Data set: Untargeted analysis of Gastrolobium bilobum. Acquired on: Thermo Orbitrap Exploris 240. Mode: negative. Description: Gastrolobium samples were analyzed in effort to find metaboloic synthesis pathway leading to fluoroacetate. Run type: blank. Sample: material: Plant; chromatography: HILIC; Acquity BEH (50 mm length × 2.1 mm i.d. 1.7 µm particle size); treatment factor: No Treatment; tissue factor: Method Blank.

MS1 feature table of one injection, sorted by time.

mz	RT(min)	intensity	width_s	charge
456.8611	2.45	3.6e4	3	-
96.0203	2.45	3.3e4	1	-
234.7614	2.45	1.6e5	5	-
102.9488	2.45	1.3e5	3	-
68.9960	2.45	1.1e5	4	-
384.8460	2.45	4.7e4	2	-
340.8358	2.46	1.1e5	3	-
145.9418	2.46	6.1e4	4	-
378.8097	2.46	3.9e4	1	-
335.8618	2.46	1.4e5	3	-
404.8461	2.46	1.3e5	4	-
100.9050	2.46	9.6e4	2	-
408.8234	2.46	9.6e4	1	-
224.8035	2.46	7.0e4	7	-
540.8215	2.46	6.4e4	2	-
476.7761	2.46	6.1e4	2	-
96.9696	2.46	4.0e4	8	-
93.0206	2.46	1.5e5	2	-
275.9061	2.46	6.6e4	3	-
472.8336	2.46	1.8e5	3	-
320.8865	2.46	1.2e5	3	-
212.8817	2.46	6.4e4	7	-
466.8171	2.46	4.6e4	3	-
534.8041	2.46	4.5e4	2	-
325.8331	2.46	4.4e4	2	-
182.9993	2.47	1.2e5	1	-
349.8672	2.47	6.0e4	4	-
307.8558	2.47	5.9e4	2	-
163.0248	2.47	4.3e4	6	-
203.0738	2.47	3.2e4	1	-
388.8740	2.47	8.5e4	3	-
482.7895	2.47	7.2e4	2	-
376.8124	2.47	5.6e4	4	-
164.9286	2.47	2.7e4	1	-
163.9288	2.47	1.4e5	2	-
191.9321	2.47	1.1e5	2	-
334.8637	2.47	1.3e5	2	-
337.8612	2.47	1.3e5	3	-
68.0016	2.47	1.2e5	1	-
440.8838	2.47	9.4e4	2	-
227.9673	2.47	4.4e4	1	-
328.8272	2.48	1.4e5	3	-
228.9636	2.48	7.2e4	1	-
294.9535	2.48	6.0e4	1	-
155.8970	2.48	5.3e4	2	-
303.9120	2.48	1.2e5	1	-
162.8934	2.48	7.5e4	4	-
227.0544	2.48	7.1e4	5	-
408.9334	2.48	5.2e4	1	-
186.8880	2.48	5.2e4	3	-
199.0069	2.48	3.5e4	3	-
298.8353	2.48	3.5e4	2	-
354.8913	2.48	1.7e5	1	1
372.8961	2.48	1.4e5	1	-
302.9134	2.48	1.4e5	1	-
275.8797	2.48	1.0e5	5	-
175.9688	2.48	7.7e4	1	-
257.9136	2.48	6.3e4	4	-
233.9304	2.48	6.1e4	2	-
145.9308	2.48	5.8e4	2	-
434.8670	2.48	5.4e4	1	-
318.7984	2.48	5.0e4	2	-
160.8927	2.48	5.0e4	14	-
486.8765	2.48	4.8e4	1	-
243.9561	2.48	4.7e4	1	-
164.8955	2.48	4.4e4	2	-
366.9845	2.48	4.2e4	2	-
161.8940	2.48	3.7e4	3	-
285.9085	2.48	1.9e5	2	-
418.8894	2.48	1.8e5	1	1
225.8973	2.48	1.7e5	2	-
130.9836	2.48	1.4e5	2	-
142.8967	2.48	1.3e5	3	-
190.8884	2.48	1.3e5	7	-
450.8391	2.48	1.2e5	2	1
335.8910	2.48	8.3e4	3	-
187.8888	2.48	7.2e4	3	-
188.8876	2.48	7.0e4	4	-
229.8742	2.48	6.3e4	2	-
227.8945	2.48	5.8e4	4	-
156.8948	2.48	5.7e4	3	-
324.8348	2.48	5.5e4	2	-
215.8686	2.48	4.0e4	5	-
487.8781	2.48	3.8e4	1	-
386.9392	2.49	9.8e4	1	-
340.9464	2.49	8.3e4	1	1
159.8938	2.49	7.1e4	3	-
207.9310	2.49	6.7e4	1	-
246.9595	2.49	5.6e4	1	-
325.8623	2.49	3.7e4	2	-
163.8822	2.49	3.2e4	1	-
298.8745	2.49	2.7e4	1	-
239.9031	2.49	1.0e5	4	-
316.8011	2.49	6.4e4	3	-
228.9792	2.49	6.2e4	1	-
311.8702	2.49	5.1e4	1	-
182.9748	2.49	6.0e4	1	-
265.8510	2.49	4.0e4	3	-
310.8653	2.50	1.1e5	1	-
161.8846	2.50	9.4e4	7	-
240.8709	2.50	4.6e4	2	-
232.9225	2.50	6.5e4	1	-
216.9095	2.50	6.1e4	1	-
270.8289	2.50	4.5e4	1	-
262.9024	2.50	3.9e4	1	-
147.0187	2.50	3.7e4	2	-
148.9188	2.50	3.6e4	1	-
168.9895	2.50	3.5e4	1	-
196.8848	2.50	1.7e5	1	-
159.8868	2.50	1.5e5	12	-
194.9278	2.50	1.4e5	1	-
218.9653	2.50	1.3e5	4	-
210.9405	2.50	7.3e4	1	-
164.9351	2.50	5.7e4	1	-
220.9624	2.50	4.4e4	2	-
110.9338	2.50	3.5e4	2	-
164.9475	2.50	3.5e4	1	-
237.8712	2.50	3.2e4	2	-
162.8391	2.50	1.5e5	15	-
264.8723	2.50	8.9e4	2	-
378.8528	2.50	5.6e4	2	-
164.8362	2.50	5.5e4	4	-
191.8551	2.50	4.0e4	2	-
342.8149	2.51	7.6e4	2	-
189.8581	2.51	2.3e5	2	-
224.9088	2.51	2.2e5	6	-
189.8890	2.51	5.1e4	10	-
216.8771	2.51	4.7e4	2	-
214.8799	2.51	1.2e5	4	-
100.9051	2.51	9.8e4	4	-
195.8945	2.51	6.4e4	4	-
227.0533	2.51	5.4e4	1	-
348.8589	2.51	4.3e4	3	-
184.8898	2.51	4.8e4	5	-
112.0152	2.51	4.6e4	2	-
82.9719	2.51	4.0e4	1	-
229.9372	2.51	3.4e4	1	-
188.9330	2.52	1.9e5	11	-
144.9433	2.52	8.7e4	5	-
324.8347	2.52	5.8e4	2	-
175.9687	2.52	4.7e4	2	-
229.0089	2.52	6.8e4	7	-
205.9233	2.52	5.5e4	10	-
340.8547	2.52	4.9e4	2	-
321.8991	2.52	1.7e5	3	-
192.8904	2.52	5.5e4	7	-
114.9895	2.52	3.4e4	4	-
294.8801	2.52	2.1e5	3	-
68.9960	2.52	1.2e5	5	-
346.9783	2.52	8.2e4	10	-
155.8971	2.52	5.1e4	6	-
164.8955	2.52	3.6e4	1	-
164.9286	2.52	3.0e4	1	-
184.9844	2.52	3.0e4	1	-
330.8071	2.52	2.9e4	1	-
153.9000	2.53	1.5e5	6	-
353.8489	2.53	1.4e5	4	-
294.9534	2.53	4.7e4	5	-
194.9243	2.53	4.1e4	1	-
102.9488	2.53	1.6e5	14	-
334.8635	2.53	1.3e5	6	-
307.8559	2.53	8.2e4	3	-
344.9790	2.53	4.9e4	9	-
277.8767	2.53	4.3e4	2	-
163.9288	2.53	1.6e5	6	-
502.8548	2.53	4.4e4	1	-
271.1662	2.53	3.0e4	2	-
308.8637	2.53	9.3e4	7	-
327.8319	2.53	4.6e4	6	-
146.9614	2.53	3.7e4	2	-
80.0013	2.53	3.1e4	1	-
328.8270	2.54	1.1e5	8	-
168.9894	2.54	4.0e4	2	-
280.8870	2.54	3.2e4	2	-
128.8781	2.54	8.9e4	6	-
298.8351	2.54	5.0e4	4	-
146.9350	2.54	4.3e4	1	-
220.9623	2.54	4.0e4	1	-
482.7891	2.54	6.7e4	4	-
335.8622	2.54	5.3e4	1	-
318.7982	2.54	5.0e4	2	-
110.9338	2.54	3.7e4	2	-
404.8462	2.54	1.1e5	5	-
394.8906	2.54	8.1e4	2	-
102.9021	2.54	4.1e4	3	-
232.7639	2.55	9.3e4	5	-
226.8012	2.55	4.3e4	3	-
343.8198	2.55	3.5e4	1	-
295.8821	2.55	2.7e4	1	-
340.8358	2.55	1.1e5	3	-
247.9599	2.55	3.6e4	1	-
203.0738	2.55	3.0e4	3	-
326.9034	2.55	1.1e5	5	-
408.8232	2.55	3.8e4	3	-
123.9020	2.55	3.5e4	1	-
61.9894	2.55	3.3e4	1	-
182.9989	2.55	1.3e5	1	-
472.8335	2.55	8.9e4	4	-
236.7590	2.55	3.3e4	2	-
476.7760	2.56	5.7e4	3	-
